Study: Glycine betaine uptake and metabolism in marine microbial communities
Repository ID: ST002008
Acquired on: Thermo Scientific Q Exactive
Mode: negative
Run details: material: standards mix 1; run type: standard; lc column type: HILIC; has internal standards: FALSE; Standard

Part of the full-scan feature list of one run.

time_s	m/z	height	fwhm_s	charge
1017	90.970	2.0e6	18	-
1018	94.992	2.2e6	41	-
1021	135.944	1.4e6	71	-
1022	60.982	9.5e5	5	-
1024	68.013	8.4e5	5	-
1028	90.970	2.0e6	32	-
1028	60.983	1.5e6	8	-
1029	94.992	2.1e6	7	-
1031	61.001	1.4e6	4	-
1036	60.983	1.4e6	15	-
1041	106.040	7.5e6	6	1
1041	107.035	2.7e6	5	-
1041	109.040	2.6e6	8	-
1041	83.024	2.0e6	7	-
1041	145.051	1.6e6	5	-
1041	132.056	1.4e6	8	-
1041	91.029	1.1e6	8	-
1041	65.013	1.1e6	4	-
1041	136.051	9.4e5	5	-
1041	148.051	9.0e5	5	-
1041	68.013	8.8e5	6	-
1041	122.035	8.6e5	5	-
1043	60.983	1.4e6	9	-
1046	60.996	7.3e6	328	-
1051	61.000	1.5e6	22	-
1055	94.992	2.7e6	19	-
1055	60.983	1.6e6	11	-
1060	65.013	7.9e5	10	-
1063	135.944	1.6e6	56	-
1066	94.992	3.0e6	20	-
1066	60.983	1.5e6	12	-
1068	106.040	6.1e6	9	-
1068	107.035	2.6e6	4	-
1068	109.040	2.0e6	11	-
1068	83.024	1.8e6	10	-
1068	131.035	7.9e5	5	-
1068	68.013	7.8e5	9	-
1070	90.970	2.1e6	29	-
1072	60.983	1.1e6	6	-
1074	145.051	1.0e6	10	-
1082	60.983	1.3e6	15	-
1083	132.983	9.5e5	320	-
1085	61.001	1.6e6	50	-
1088	90.970	2.0e6	12	-
1090	135.944	1.6e6	18	-
1095	90.970	2.0e6	33	-
1098	106.040	4.2e6	28	-
1102	61.001	1.3e6	10	-
1103	60.982	8.5e5	6	-
1108	65.013	9.8e5	5	-
1109	60.982	1.5e6	5	-
1114	106.040	2.4e6	6	-
1117	60.983	1.3e6	9	-
1118	83.024	9.9e5	8	-
1118	65.013	9.4e5	5	-
1119	109.040	1.6e6	7	-
1119	132.056	1.0e6	15	-
1119	145.051	9.2e5	6	-
1119	106.040	5.2e6	6	1
1119	107.035	2.2e6	6	-
1129	65.013	1.1e6	4	-
1135	61.002	9.2e5	5	-
1138	90.970	2.1e6	13	-
1138	60.983	1.4e6	6	-
1141	106.040	7.2e6	4	-
1141	107.035	2.8e6	4	-
1141	145.051	1.3e6	4	-
1141	91.029	1.1e6	7	-
1141	131.035	8.4e5	4	-
1147	90.970	2.0e6	9	-
1147	61.001	1.7e6	41	-
1158	156.012	4.3e6	710	-
1159	80.964	9.1e5	119	-
1159	163.062	8.0e5	10	-
1161	61.001	1.3e6	6	-
1165	90.970	2.1e6	65	-
1167	68.013	7.8e5	7	-
1168	60.870	7.8e5	10	-
1172	74.993	4.4e6	321	-
1172	60.983	1.5e6	18	-
1179	106.040	8.5e6	11	1
1179	107.035	3.4e6	11	-
1179	109.040	3.1e6	5	-
1179	132.056	1.9e6	11	-
1179	131.035	1.2e6	6	-
1179	136.051	1.1e6	9	-
1179	105.045	8.6e5	10	-
1179	134.035	8.2e5	10	-
1179	121.051	8.1e5	11	-
1179	130.040	8.1e5	6	-
1180	83.024	2.2e6	12	-
1180	145.051	1.5e6	11	-
1180	91.029	1.3e6	12	-
1180	68.013	1.1e6	12	-
1180	148.051	1.1e6	11	-
1180	122.035	1.0e6	10	-
1180	92.024	9.3e5	10	-
1180	163.062	9.2e5	10	-
1182	61.001	1.6e6	28	-
1182	60.983	1.0e6	6	-
1192	60.982	1.3e6	4	-
1193	106.040	9.2e6	3	-
1193	145.051	1.6e6	4	-
1193	131.035	1.0e6	5	-
1193	65.013	1.0e6	4	-
1199	61.000	1.5e6	17	-
1203	106.040	6.2e6	9	-
1203	60.983	1.6e6	15	-
1203	145.051	1.1e6	9	-
1203	68.013	1.0e6	6	-
1203	148.051	9.3e5	4	-
1203	61.017	8.9e5	19	-
1213	60.983	1.4e6	10	-
1217	61.001	1.6e6	15	-
1218	60.996	7.1e6	26	-
1218	90.970	2.1e6	18	-
1221	60.988	7.3e6	142	-
1223	60.983	1.5e6	15	-
1227	148.051	9.2e5	7	-
1227	163.062	8.1e5	19	-
1227	131.035	7.7e5	5	-
1233	60.983	1.5e6	11	-
1235	100.985	1.5e6	67	-
1237	107.035	3.2e6	19	-
1237	91.029	1.5e6	23	-
1237	145.051	1.3e6	11	-
1237	122.035	1.1e6	9	-
1237	136.051	9.7e5	6	-
1237	134.035	8.2e5	11	-
1238	65.013	1.1e6	5	-
1238	61.002	1.0e6	5	-
1241	60.983	1.4e6	8	-
1242	61.000	1.3e6	9	-
1249	60.983	1.6e6	7	-
1255	60.988	6.5e6	12	-
1255	83.024	3.0e6	8	-
1255	136.051	9.5e5	8	-
1255	134.035	7.8e5	8	-
1258	60.983	1.5e6	8	-
1261	94.992	5.1e6	204	-
1264	107.035	3.3e6	11	-
1264	65.013	1.4e6	6	-
1264	122.035	1.2e6	4	-
1264	92.024	1.1e6	15	-
1264	66.009	1.1e6	5	-
1264	134.035	9.7e5	6	-
1268	90.970	2.0e6	44	-
1270	61.000	1.5e6	39	-
1270	60.983	1.1e6	15	-
1274	60.983	1.7e6	25	-
1277	60.870	8.6e5	9	-
1278	61.115	8.7e5	21	-
1279	140.965	1.9e6	15	-
1280	180.958	3.2e6	17	1
1280	120.971	7.9e5	45	-
1280	156.942	7.8e5	15	-
1281	60.869	8.2e5	17	-
1282	246.930	2.7e6	14	-
1282	312.902	1.3e6	13	-
1284	352.895	1.1e6	12	-
1285	286.923	1.2e6	12	-
1286	60.996	7.5e6	61	-
1286	61.017	1.1e6	7	-
1287	96.987	3.5e6	8	-
1287	250.921	1.3e6	10	-
1288	60.008	2.1e6	106	-
1288	61.001	1.5e6	19	-
1289	184.967	7.5e6	12	-
1289	202.952	3.8e6	10	-
1289	356.885	2.3e6	9	-
1289	303.903	2.1e6	10	-
1289	418.867	1.1e6	12	-
1289	356.904	1.1e6	8	-
1289	190.954	8.6e5	9	-
1289	266.929	8.0e5	12	-
1290	228.932	1.0e8	9	1
1290	162.959	9.9e7	10	-
1290	400.868	7.5e7	7	-
1290	294.904	6.8e7	8	-
1290	334.897	6.7e7	8	-
1290	188.939	4.9e7	10	-
1290	122.967	4.1e7	12	-
1290	347.886	2.9e7	6	1
1290	367.882	2.6e7	7	1
1290	268.925	2.5e7	9	1
1290	100.984	2.5e7	12	1
1290	166.957	2.3e7	12	-
1290	440.861	2.3e7	7	-
1290	506.833	1.4e7	7	-
1290	612.797	1.4e7	6	-
1290	144.975	1.0e7	8	1
1290	80.011	8.8e6	12	-
1290	60.988	7.6e6	23	-
1290	546.825	6.0e6	7	-
1290	824.726	5.2e6	6	-
1290	272.922	4.8e6	9	1
1290	140.977	4.8e6	10	-
1290	206.950	4.8e6	9	-
1290	96.987	4.2e6	4	-
1290	484.851	3.8e6	8	-
1290	314.900	3.5e6	6	-
1290	718.762	3.0e6	6	1
1290	145.983	2.7e6	12	-
1290	348.388	2.2e6	5	2
1290	453.851	1.9e6	5	-
1290	685.775	1.6e6	4	-
1290	389.871	1.2e6	8	-
1290	378.886	1.2e6	6	-
1290	164.964	1.0e6	8	-
1290	652.790	9.3e5	7	-
1290	256.927	8.6e5	8	-
1290	495.836	8.4e5	8	-
1290	295.405	8.4e5	5	-
1290	296.919	7.8e5	8	-
1292	106.040	8.9e7	4	1
1292	107.035	3.6e7	4	1
1292	145.051	1.5e7	4	-
1292	131.035	1.3e7	4	-
1292	132.056	8.6e6	4	-
1292	118.040	8.1e6	5	-
1292	163.062	7.9e6	4	-
1292	105.045	7.3e6	4	-
1292	120.056	7.3e6	4	-
1292	130.040	7.0e6	4	-
1292	121.051	6.1e6	4	-
1292	133.051	5.6e6	4	-
1292	157.051	5.5e6	4	-
1292	81.045	5.4e6	5	-
1292	150.066	4.6e6	4	-
1292	159.067	4.1e6	4	-
1292	162.067	4.1e6	5	-
1292	187.062	3.7e6	5	-
1292	171.067	3.6e6	4	-
1292	189.078	3.4e6	4	-
1292	177.078	3.3e6	5	-
1292	147.067	3.2e6	4	-
1292	172.062	2.7e6	4	-
1292	144.056	2.3e6	4	-
1292	186.078	2.2e6	4	-
1292	201.078	2.0e6	5	-
1292	184.062	1.8e6	4	-
1292	190.073	1.8e6	5	-
1292	173.083	1.5e6	6	-
1292	135.067	1.3e6	5	-
1292	198.078	1.2e6	5	-
1292	177.947	8.8e5	7	-
1293	148.051	1.1e7	5	-
1293	175.062	5.2e6	5	-
1293	123.055	4.4e6	5	-
1293	160.051	4.4e6	7	-
1293	133.040	4.1e6	6	-
1293	173.046	3.8e6	5	-
1293	205.073	2.5e6	5	-
1293	108.056	1.7e6	6	-
1293	121.027	1.4e6	5	-
1294	133.944	1.1e6	4	-
